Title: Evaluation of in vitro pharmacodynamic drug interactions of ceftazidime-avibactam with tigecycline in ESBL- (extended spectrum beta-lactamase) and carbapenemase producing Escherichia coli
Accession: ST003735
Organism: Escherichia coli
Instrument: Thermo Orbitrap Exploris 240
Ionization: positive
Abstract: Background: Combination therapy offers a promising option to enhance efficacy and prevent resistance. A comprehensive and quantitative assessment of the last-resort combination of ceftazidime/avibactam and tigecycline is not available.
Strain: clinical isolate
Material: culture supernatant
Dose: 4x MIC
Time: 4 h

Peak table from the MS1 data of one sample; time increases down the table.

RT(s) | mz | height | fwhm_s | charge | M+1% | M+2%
93 | 372.2489 | 8.0e5 | 5 | - | - | -
93 | 339.1702 | 7.1e5 | 4 | - | - | -
93 | 335.1963 | 6.2e5 | 7 | 1 | 22 | -
93 | 326.1531 | 5.9e5 | 3 | - | - | -
93 | 384.2489 | 5.9e5 | 5 | - | - | -
93 | 393.2020 | 5.8e5 | 3 | - | - | -
93 | 195.1225 | 5.5e5 | 7 | - | - | -
93 | 179.1541 | 5.5e5 | 5 | - | - | -
93 | 269.1857 | 5.4e5 | 7 | - | - | -
93 | 277.1543 | 5.3e5 | 5 | - | - | -
94 | 178.0683 | 6.1e6 | 5 | - | - | -
94 | 177.1385 | 2.3e6 | 4 | - | - | -
94 | 370.2333 | 1.1e6 | 4 | - | - | -
94 | 187.1228 | 1.0e6 | 3 | - | - | -
94 | 319.1686 | 7.0e5 | 4 | - | - | -
94 | 148.1119 | 6.6e5 | 3 | - | - | -
94 | 251.1752 | 5.4e5 | 3 | - | - | -
94 | 295.1628 | 5.3e5 | 6 | - | - | -
95 | 120.0654 | 2.0e6 | 220 | - | - | -
95 | 163.1228 | 1.3e6 | 9 | - | - | -
95 | 373.1966 | 1.2e6 | 7 | 1 | 22 | -
95 | 185.1071 | 6.5e5 | 3 | - | - | -
95 | 100.0776 | 6.3e5 | 8 | - | - | -
96 | 246.2425 | 1.0e6 | 5 | - | - | -
96 | 171.1126 | 9.5e5 | 6 | - | - | -
96 | 86.0599 | 7.4e5 | 5 | - | - | -
97 | 243.1490 | 1.9e6 | 7 | 1 | 16 | -
98 | 603.3592 | 2.5e6 | 5 | 1 | 37 | -
98 | 381.1628 | 1.7e6 | 5 | - | - | -
98 | 170.1174 | 1.6e6 | 6 | - | - | -
98 | 280.1653 | 1.6e6 | 5 | - | - | -
98 | 397.1369 | 1.2e6 | 5 | - | - | -
98 | 341.1704 | 9.8e5 | 4 | - | - | -
98 | 106.0497 | 6.9e5 | 10 | - | - | -
98 | 686.3961 | 6.4e5 | 5 | 1 | 39 | -
98 | 603.3950 | 5.8e5 | 4 | - | - | -
99 | 257.1494 | 4.8e6 | 5 | 1 | 13 | -
99 | 271.1650 | 3.8e6 | 6 | 1 | 12 | -
99 | 243.1701 | 2.6e6 | 4 | - | - | -
99 | 329.2067 | 2.5e6 | 5 | - | - | -
99 | 515.3434 | 1.7e6 | 4 | - | - | -
99 | 501.3278 | 1.6e6 | 3 | - | - | -
99 | 359.2174 | 1.4e6 | 4 | - | - | -
99 | 279.1322 | 1.0e6 | 6 | - | - | -
99 | 309.1208 | 7.3e5 | 3 | - | - | -
99 | 297.1806 | 6.4e5 | 3 | - | - | -
100 | 315.1911 | 3.3e6 | 4 | - | - | -
100 | 345.2017 | 2.6e6 | 3 | - | - | -
100 | 416.2388 | 1.8e6 | 6 | - | - | -
100 | 363.1911 | 1.4e6 | 4 | - | - | -
100 | 414.2595 | 1.3e6 | 5 | - | - | -
100 | 169.0970 | 9.9e5 | 6 | - | - | -
100 | 239.1388 | 9.8e5 | 10 | - | - | -
100 | 589.3793 | 9.6e5 | 5 | - | - | -
100 | 420.2491 | 9.5e5 | 4 | - | - | -
100 | 228.1229 | 6.7e5 | 4 | - | - | -
100 | 298.1758 | 6.5e5 | 8 | - | - | -
101 | 291.1336 | 5.9e6 | 3 | - | - | -
101 | 355.1649 | 5.7e6 | 4 | - | - | -
101 | 324.1916 | 5.3e6 | 4 | - | - | -
101 | 386.2283 | 5.3e6 | 3 | - | - | -
101 | 72.0806 | 3.9e6 | 5 | - | - | -
101 | 552.3386 | 3.9e6 | 4 | - | - | -
101 | 344.2176 | 3.4e6 | 5 | - | - | -
101 | 370.1970 | 3.1e6 | 3 | - | - | -
101 | 343.1864 | 2.8e6 | 4 | - | - | -
101 | 347.1958 | 2.5e6 | 4 | - | - | -
101 | 338.2071 | 2.4e6 | 5 | - | - | -
101 | 298.1184 | 2.4e6 | 5 | - | - | -
101 | 452.2177 | 2.4e6 | 3 | - | - | -
101 | 301.1755 | 2.3e6 | 3 | - | - | -
101 | 158.1174 | 2.1e6 | 4 | - | - | -
101 | 293.1492 | 2.1e6 | 8 | - | - | -
101 | 208.0968 | 2.0e6 | 4 | - | - | -
101 | 371.2286 | 2.0e6 | 3 | - | - | -
101 | 288.1916 | 1.9e6 | 3 | - | - | -
101 | 329.1705 | 1.8e6 | 10 | - | - | -
101 | 632.3287 | 1.8e6 | 3 | - | - | -
101 | 332.1603 | 1.8e6 | 3 | - | - | -
101 | 305.1488 | 1.8e6 | 4 | - | - | -
101 | 349.1755 | 1.7e6 | 3 | - | - | -
101 | 172.0967 | 1.6e6 | 5 | - | - | -
101 | 137.1072 | 1.6e6 | 7 | - | - | -
101 | 351.1912 | 1.5e6 | 4 | - | - | -
101 | 411.2599 | 1.5e6 | 6 | 1 | 41 | -
101 | 400.2439 | 1.5e6 | 4 | - | - | -
101 | 372.1913 | 1.5e6 | 4 | - | - | -
101 | 377.1705 | 1.5e6 | 5 | - | - | -
101 | 402.2233 | 1.4e6 | 4 | - | - | -
101 | 556.3335 | 1.4e6 | 3 | - | - | -
101 | 97.0395 | 1.4e6 | 5 | - | - | -
101 | 402.2382 | 1.3e6 | 3 | - | - | -
101 | 582.3489 | 1.3e6 | 4 | - | - | -
101 | 323.1600 | 1.3e6 | 4 | - | - | -
101 | 313.1756 | 1.2e6 | 5 | - | - | -
101 | 404.2178 | 1.1e6 | 3 | - | - | -
101 | 386.2071 | 1.0e6 | 6 | - | - | -
101 | 379.1859 | 1.0e6 | 3 | - | - | -
101 | 385.2442 | 1.0e6 | 5 | - | - | -
101 | 285.1806 | 9.7e5 | 4 | - | - | -
101 | 354.2020 | 9.6e5 | 3 | - | - | -
101 | 228.4168 | 9.3e5 | 6 | - | - | -
101 | 84.0432 | 9.3e5 | 6 | - | - | -
101 | 656.3854 | 9.1e5 | 4 | - | - | -
101 | 140.0705 | 9.0e5 | 6 | - | - | -
101 | 129.1021 | 8.9e5 | 8 | - | - | -
101 | 273.1267 | 8.2e5 | 5 | - | - | -
101 | 430.2543 | 8.2e5 | 4 | - | - | -
101 | 254.1498 | 7.9e5 | 8 | - | - | -
101 | 319.1648 | 7.8e5 | 5 | - | - | -
101 | 325.1755 | 7.7e5 | 3 | - | - | -
101 | 249.1231 | 7.6e5 | 6 | - | - | -
101 | 214.1072 | 7.5e5 | 7 | - | - | -
101 | 308.1602 | 7.2e5 | 4 | - | - | -
101 | 418.1983 | 6.5e5 | 5 | - | - | -
101 | 182.0810 | 6.4e5 | 8 | - | - | -
101 | 442.2543 | 5.9e5 | 5 | - | - | -
101 | 478.2542 | 5.6e5 | 7 | - | - | -
101 | 464.2383 | 5.6e5 | 5 | - | - | -
101 | 237.1231 | 5.5e5 | 8 | - | - | -
102 | 360.1914 | 6.4e6 | 4 | 1 | 23 | -
102 | 197.1283 | 5.9e6 | 4 | - | - | -
102 | 225.1233 | 5.4e6 | 4 | - | - | -
102 | 328.1865 | 4.4e6 | 6 | - | - | -
102 | 390.2022 | 4.3e6 | 4 | - | - | -
102 | 247.1110 | 4.1e6 | 4 | - | - | -
102 | 261.0902 | 3.7e6 | 4 | - | - | -
102 | 211.1076 | 3.6e6 | 4 | - | - | -
102 | 620.3646 | 3.2e6 | 5 | 1 | 32 | -
102 | 201.1232 | 3.2e6 | 6 | - | - | -
102 | 244.1371 | 2.8e6 | 4 | - | - | -
102 | 229.1181 | 2.8e6 | 13 | - | - | -
102 | 150.0582 | 2.6e6 | 94 | - | - | -
102 | 290.1132 | 2.4e6 | 3 | - | - | -
102 | 393.2576 | 2.3e6 | 3 | - | - | -
102 | 570.3491 | 2.3e6 | 4 | - | - | -
102 | 699.4640 | 2.3e6 | 4 | - | - | -
102 | 183.1127 | 2.3e6 | 4 | - | - | -
102 | 327.1336 | 2.2e6 | 4 | - | - | -
102 | 600.3959 | 2.2e6 | 5 | 1 | 26 | -
102 | 326.1708 | 2.1e6 | 4 | - | - | -
102 | 455.3224 | 2.0e6 | 4 | - | - | -
102 | 372.2127 | 1.8e6 | 4 | - | - | -
102 | 189.1021 | 1.8e6 | 7 | - | - | -
102 | 782.5013 | 1.8e6 | 3 | 1 | 53 | -
102 | 277.1545 | 1.7e6 | 4 | - | - | -
102 | 60.0443 | 1.6e6 | 14 | - | - | -
102 | 346.1759 | 1.5e6 | 4 | - | - | -
102 | 365.1704 | 1.5e6 | 3 | - | - | -
102 | 364.1842 | 1.3e6 | 4 | - | - | -
102 | 228.1341 | 1.3e6 | 8 | - | - | -
102 | 235.1076 | 1.3e6 | 5 | - | - | -
102 | 287.1600 | 1.3e6 | 5 | - | - | -
102 | 215.1177 | 1.2e6 | 6 | - | - | -
102 | 167.0813 | 1.2e6 | 7 | - | - | -
102 | 233.0952 | 1.1e6 | 5 | - | - | -
102 | 187.1076 | 1.0e6 | 5 | - | - | -
102 | 337.1754 | 9.1e5 | 4 | - | - | -
102 | 310.2124 | 8.9e5 | 4 | - | - | -
102 | 618.3509 | 8.8e5 | 4 | - | - | -
102 | 519.2444 | 8.7e5 | 4 | - | - | -
102 | 337.2231 | 8.6e5 | 11 | - | - | -
102 | 592.3446 | 8.3e5 | 5 | - | - | -
102 | 324.2278 | 7.9e5 | 3 | - | - | -
102 | 657.4174 | 7.8e5 | 5 | - | - | -
102 | 399.2236 | 7.7e5 | 6 | - | - | -
102 | 231.1127 | 7.0e5 | 3 | - | - | -
102 | 380.1582 | 6.7e5 | 3 | - | - | -
102 | 323.1962 | 6.0e5 | 6 | - | - | -
102 | 634.3804 | 5.6e5 | 8 | - | - | -
103 | 181.0970 | 5.5e6 | 4 | - | - | -
103 | 489.2736 | 3.8e6 | 5 | 1 | 29 | -
103 | 443.3227 | 2.4e6 | 4 | - | - | -
103 | 572.3649 | 2.4e6 | 6 | 1 | 25 | -
103 | 669.4172 | 2.2e6 | 5 | 1 | 31 | -
103 | 126.0548 | 2.2e6 | 5 | - | - | -
103 | 685.4489 | 2.0e6 | 5 | - | - | -
103 | 482.2969 | 1.4e6 | 5 | - | - | -
103 | 552.3750 | 1.3e6 | 6 | 1 | 42 | -
103 | 169.1334 | 8.8e5 | 7 | - | - | -
104 | 227.1025 | 5.4e6 | 6 | 1 | 13 | -
104 | 406.1970 | 4.4e6 | 8 | 1 | 25 | -
104 | 209.0919 | 3.2e6 | 6 | 1 | 11 | -
104 | 784.5534 | 1.6e6 | 19 | 1 | 61 | -
104 | 655.4379 | 1.1e6 | 16 | - | - | -
104 | 344.2434 | 5.9e5 | 5 | - | - | -
105 | 382.1395 | 4.1e6 | 6 | 1 | 21 | -
105 | 782.5371 | 2.0e6 | 19 | - | - | -
105 | 650.3749 | 9.7e5 | 6 | - | - | -
105 | 364.1287 | 8.7e5 | 6 | - | - | -
105 | 226.1186 | 7.8e5 | 5 | - | - | -
105 | 469.2291 | 7.4e5 | 7 | - | - | -
105 | 220.1177 | 5.5e5 | 6 | - | - | -
105 | 263.1499 | 5.3e5 | 6 | - | - | -
106 | 195.1126 | 1.3e6 | 39 | - | - | -
106 | 589.4358 | 9.0e5 | 8 | - | - | -
106 | 129.0657 | 8.4e5 | 5 | - | - | -
107 | 768.5217 | 2.1e6 | 14 | 1 | 47 | -
107 | 560.4009 | 1.3e6 | 15 | 1 | 35 | -
107 | 351.1547 | 8.1e5 | 5 | - | - | -
107 | 156.1130 | 7.1e5 | 6 | - | - | -
107 | 245.1755 | 6.3e5 | 23 | - | - | -
108 | 881.6054 | 1.2e6 | 8 | 1 | 57 | -
108 | 756.5218 | 9.3e5 | 16 | 1 | 38 | -
110 | 360.1584 | 5.6e6 | 9 | 1 | 17 | -
110 | 272.1603 | 3.1e6 | 15 | 1 | 14 | -
110 | 192.1018 | 1.0e6 | 8 | - | - | -
110 | 167.1177 | 9.9e5 | 10 | - | - | -
110 | 516.3388 | 8.4e5 | 9 | - | - | -
110 | 175.1076 | 5.9e5 | 9 | - | - | -
110 | 631.4379 | 5.7e5 | 18 | - | - | -
111 | 604.3366 | 2.2e6 | 8 | 1 | 32 | -
111 | 227.0813 | 1.9e6 | 6 | - | - | -
111 | 218.1021 | 1.7e6 | 13 | - | - | -
111 | 510.3279 | 1.6e6 | 39 | - | - | -
111 | 643.4381 | 1.5e6 | 15 | 1 | 31 | -
111 | 179.1177 | 1.4e6 | 6 | - | - | -
111 | 171.1490 | 1.2e6 | 37 | - | - | -
111 | 245.1774 | 1.0e6 | 22 | - | - | -
112 | 586.3804 | 5.4e6 | 4 | 1 | 32 | -
112 | 584.3284 | 3.9e6 | 4 | - | - | -
112 | 356.2177 | 1.9e6 | 4 | - | - | -
112 | 376.1865 | 1.9e6 | 4 | - | - | -
112 | 620.3646 | 1.9e6 | 7 | - | - | -
112 | 459.2597 | 1.4e6 | 28 | 1 | 32 | -
112 | 489.2737 | 1.4e6 | 5 | - | - | -
112 | 358.2698 | 1.2e6 | 4 | - | - | -
112 | 602.2846 | 1.2e6 | 8 | 1 | 29 | -
112 | 122.0729 | 1.1e6 | 5 | - | - | -
112 | 669.4171 | 1.0e6 | 5 | - | - | -
112 | 492.2894 | 7.9e5 | 26 | - | - | -
112 | 352.1322 | 6.7e5 | 7 | - | - | -
113 | 101.1072 | 2.2e6 | 6 | - | - | -
113 | 137.1071 | 2.1e6 | 6 | - | - | -
113 | 378.1482 | 8.5e5 | 6 | - | - | -
113 | 503.2165 | 7.1e5 | 15 | - | - | -
113 | 74.0599 | 7.1e5 | 77 | - | - | -
114 | 105.0697 | 2.9e6 | 3 | - | - | -
114 | 463.2885 | 1.8e6 | 16 | 1 | 35 | -
114 | 323.1386 | 1.7e6 | 6 | 1 | 17 | -
114 | 195.0762 | 1.6e6 | 6 | - | - | -
114 | 149.1071 | 1.4e6 | 7 | - | - | -
114 | 400.2551 | 9.6e5 | 7 | - | - | -
114 | 541.4065 | 6.1e5 | 4 | - | - | -
115 | 122.0962 | 4.7e6 | 5 | 1 | 11 | -
115 | 473.2753 | 2.1e6 | 15 | 1 | 40 | -
115 | 212.1028 | 1.2e6 | 6 | - | - | -
115 | 479.2626 | 1.0e6 | 15 | - | - | -
115 | 315.2104 | 7.5e5 | 45 | - | - | -
115 | 564.3018 | 6.3e5 | 7 | - | - | -
116 | 320.1237 | 5.7e6 | 6 | 1 | 18 | -
116 | 302.1132 | 1.6e6 | 7 | - | - | -
116 | 245.1282 | 8.0e5 | 54 | - | - | -
116 | 122.0810 | 6.5e6 | 6 | - | - | -
116 | 132.1017 | 5.0e6 | 6 | - | - | -
116 | 590.3293 | 1.1e6 | 14 | 1 | 31 | -
116 | 691.4493 | 9.5e5 | 9 | 1 | 39 | -
117 | 227.1025 | 3.7e6 | 8 | - | - | -
117 | 582.3123 | 1.1e6 | 9 | 1 | 34 | -
117 | 783.5400 | 9.8e5 | 10 | - | - | -
117 | 558.3489 | 7.8e5 | 12 | 1 | 34 | -
117 | 469.2288 | 6.4e5 | 7 | - | - | -
118 | 471.2444 | 3.0e6 | 22 | 1 | 24 | -
118 | 487.3120 | 1.5e6 | 10 | 1 | 21 | -
118 | 507.2418 | 1.2e6 | 8 | 1 | 18 | -
118 | 120.0806 | 1.2e6 | 15 | - | - | -
118 | 473.2964 | 1.2e6 | 11 | 1 | 28 | -
118 | 378.2383 | 1.0e6 | 8 | - | - | -
118 | 681.4168 | 7.8e5 | 12 | 1 | 40 | -
118 | 201.1595 | 7.7e5 | 6 | - | - | -
118 | 341.1896 | 7.5e5 | 17 | - | - | -
118 | 175.0864 | 7.5e5 | 6 | - | - | -
118 | 519.2442 | 7.3e5 | 19 | 1 | 33 | -
118 | 471.2809 | 6.9e5 | 16 | - | - | -
118 | 346.2332 | 6.8e5 | 11 | - | - | -
119 | 245.1494 | 5.2e6 | 17 | 1 | 15 | -
119 | 584.3644 | 4.8e6 | 8 | 1 | 30 | -
119 | 199.1439 | 2.6e6 | 68 | - | - | -
119 | 244.2018 | 5.5e5 | 6 | - | - | -
119 | 511.3316 | 5.3e5 | 23 | - | - | -
120 | 378.2134 | 5.8e5 | 17 | - | - | -
121 | 340.1864 | 4.6e6 | 20 | - | - | -
121 | 586.4161 | 5.9e5 | 7 | - | - | -
122 | 440.1812 | 1.6e6 | 7 | 1 | 27 | -
122 | 273.1265 | 1.0e6 | 11 | - | - | -
122 | 97.0759 | 9.5e5 | 5 | - | - | -
122 | 216.1422 | 7.9e5 | 32 | - | - | -
122 | 226.1185 | 6.4e5 | 8 | - | - | -
123 | 323.1388 | 1.5e6 | 7 | 1 | 24 | -
123 | 298.1758 | 1.2e6 | 13 | - | - | -
123 | 339.1660 | 1.1e6 | 17 | - | - | -
123 | 305.1703 | 7.3e5 | 17 | - | - | -
124 | 659.4694 | 3.9e6 | 14 | 1 | 39 | 9
124 | 314.1709 | 9.9e5 | 15 | - | - | -
124 | 231.1622 | 9.5e5 | 9 | - | - | -
124 | 344.2371 | 8.6e5 | 9 | - | - | -
124 | 585.4325 | 6.6e5 | 8 | - | - | -
124 | 229.1466 | 5.5e5 | 27 | - | - | -
125 | 594.3965 | 6.6e6 | 11 | 1 | 32 | 6
125 | 671.4693 | 4.2e6 | 15 | 1 | 39 | -
125 | 345.2513 | 3.2e6 | 9 | - | - | -
125 | 344.2677 | 2.8e6 | 9 | - | - | -
125 | 165.1021 | 1.8e6 | 7 | - | - | -
125 | 719.4690 | 1.4e6 | 8 | 1 | 30 | -
125 | 371.2071 | 7.1e5 | 12 | - | - | -
126 | 588.4322 | 4.9e6 | 11 | 1 | 38 | 8
126 | 366.2358 | 3.4e6 | 11 | 1 | 21 | -
126 | 86.0948 | 3.1e6 | 13 | - | - | -
126 | 293.1130 | 2.8e6 | 6 | 1 | 20 | -
126 | 382.2099 | 2.8e6 | 11 | 1 | 19 | -
126 | 622.4161 | 1.1e6 | 16 | 1 | 51 | -
126 | 675.4639 | 7.4e5 | 7 | - | - | -
126 | 76.3894 | 5.9e5 | 6 | - | - | -
127 | 574.4170 | 4.6e6 | 10 | 1 | 34 | 7
127 | 709.4823 | 3.3e6 | 7 | 1 | 39 | -
127 | 326.2434 | 9.0e5 | 10 | - | - | -
127 | 725.4560 | 7.7e5 | 8 | - | - | -
127 | 86.0641 | 7.2e5 | 9 | - | - | -
128 | 185.1647 | 3.5e6 | 9 | 1 | 13 | -
128 | 200.1837 | 8.3e5 | 8 | - | - | -
128 | 269.1857 | 8.0e5 | 8 | - | - | -
128 | 76.0392 | 7.3e5 | 119 | - | - | -
128 | 233.1494 | 5.4e5 | 71 | - | - | -
129 | 212.1028 | 1.5e6 | 6 | - | - | -
129 | 247.1110 | 8.6e5 | 11 | - | - | -
129 | 346.1430 | 7.0e5 | 16 | - | - | -
129 | 170.0810 | 6.8e5 | 10 | - | - | -
130 | 707.4671 | 1.5e6 | 7 | 1 | 53 | -
130 | 123.0915 | 8.8e5 | 12 | - | - | -
130 | 352.1322 | 5.7e5 | 7 | - | - | -
130 | 231.1776 | 1.2e6 | 32 | - | - | -
130 | 228.4177 | 9.1e5 | 16 | - | - | -
130 | 219.1336 | 7.0e5 | 6 | - | - | -
130 | 606.3863 | 5.9e5 | 14 | - | - | -
131 | 343.2356 | 2.9e6 | 10 | - | - | -
131 | 211.1440 | 2.1e6 | 32 | - | - | -
131 | 277.1217 | 1.4e6 | 10 | - | - | -
131 | 364.2205 | 1.4e6 | 12 | 1 | 20 | -
131 | 461.2423 | 6.5e5 | 31 | - | - | -
132 | 392.1813 | 3.4e6 | 11 | 1 | 23 | -
132 | 70.0639 | 3.1e6 | 12 | 1 | 10 | -
132 | 231.1624 | 1.4e6 | 9 | - | - | -
132 | 183.1491 | 1.3e6 | 11 | - | - | -
132 | 102.1024 | 1.2e6 | 5 | - | - | -
132 | 380.1943 | 1.1e6 | 12 | 1 | 36 | -
132 | 347.1596 | 6.2e5 | 9 | - | - | -
132 | 463.2179 | 5.9e5 | 15 | - | - | -
132 | 212.1472 | 5.9e5 | 6 | - | - | -
133 | 72.0806 | 3.7e6 | 6 | - | - | -
133 | 570.3854 | 1.7e6 | 8 | 1 | 30 | -
133 | 231.1761 | 1.4e6 | 18 | - | - | -
133 | 302.2071 | 8.1e5 | 39 | - | - | -
133 | 369.2129 | 7.8e5 | 18 | - | - | -
133 | 705.4513 | 6.7e5 | 7 | 1 | 53 | -
133 | 365.2066 | 6.6e5 | 9 | - | - | -
134 | 669.4536 | 3.3e6 | 12 | 1 | 35 | -
134 | 342.2245 | 2.4e6 | 10 | - | - | -
134 | 360.2125 | 1.4e6 | 100 | - | - | -
134 | 470.2968 | 9.7e5 | 45 | - | - | -
134 | 280.1674 | 5.9e5 | 12 | - | - | -
135 | 289.1543 | 5.2e6 | 8 | 1 | 16 | -
135 | 657.4535 | 3.1e6 | 11 | 1 | 34 | -
135 | 120.0807 | 2.8e6 | 8 | 1 | 11 | -
135 | 408.2490 | 2.3e6 | 9 | 1 | 25 | -
135 | 592.3810 | 2.0e6 | 11 | 1 | 32 | 19
135 | 219.1338 | 6.7e5 | 24 | - | - | -
135 | 303.1699 | 6.6e5 | 7 | - | - | -
135 | 87.0996 | 6.4e5 | 19 | - | - | -
135 | 120.0782 | 6.3e5 | 14 | - | - | -
135 | 673.4482 | 5.6e5 | 12 | - | - | -
135 | 203.1389 | 5.6e5 | 19 | - | - | -
135 | 146.0922 | 5.5e5 | 8 | - | - | -
135 | 515.3263 | 5.3e5 | 52 | - | - | -
136 | 306.1444 | 1.7e6 | 10 | 1 | 19 | -
136 | 362.2106 | 6.0e5 | 12 | - | - | -
137 | 72.0806 | 3.1e6 | 12 | - | - | -
137 | 136.0616 | 3.0e6 | 6 | - | - | -
137 | 271.1650 | 1.4e6 | 11 | - | - | -
137 | 251.1410 | 1.4e6 | 11 | - | - | -
137 | 289.1392 | 1.1e6 | 11 | - | - | -
137 | 215.1025 | 1.1e6 | 11 | - | - | -
137 | 410.1706 | 1.1e6 | 8 | 1 | 20 | -
137 | 219.0795 | 1.1e6 | 10 | - | - | -
137 | 229.1469 | 9.9e5 | 12 | - | - | -
137 | 768.5217 | 9.7e5 | 9 | - | - | -
137 | 135.0915 | 9.4e5 | 14 | - | - | -
137 | 188.1279 | 5.9e5 | 12 | - | - | -
138 | 514.3229 | 1.8e6 | 50 | - | - | -
138 | 233.1772 | 8.0e5 | 31 | - | - | -
139 | 72.0806 | 3.7e6 | 3 | - | - | -
139 | 130.0497 | 1.3e6 | 60 | - | - | -
139 | 374.2283 | 1.2e6 | 41 | - | - | -
140 | 300.1550 | 2.1e6 | 10 | 1 | 16 | -
140 | 482.2968 | 1.3e6 | 12 | - | - | -
140 | 377.1452 | 1.0e6 | 6 | - | - | -
140 | 337.2229 | 8.6e5 | 21 | - | - | -
140 | 539.2850 | 5.3e5 | 12 | - | - | -
142 | 378.2383 | 1.0e6 | 11 | - | - | -
142 | 374.1706 | 6.9e5 | 13 | - | - | -
142 | 259.1286 | 5.8e5 | 12 | - | - | -
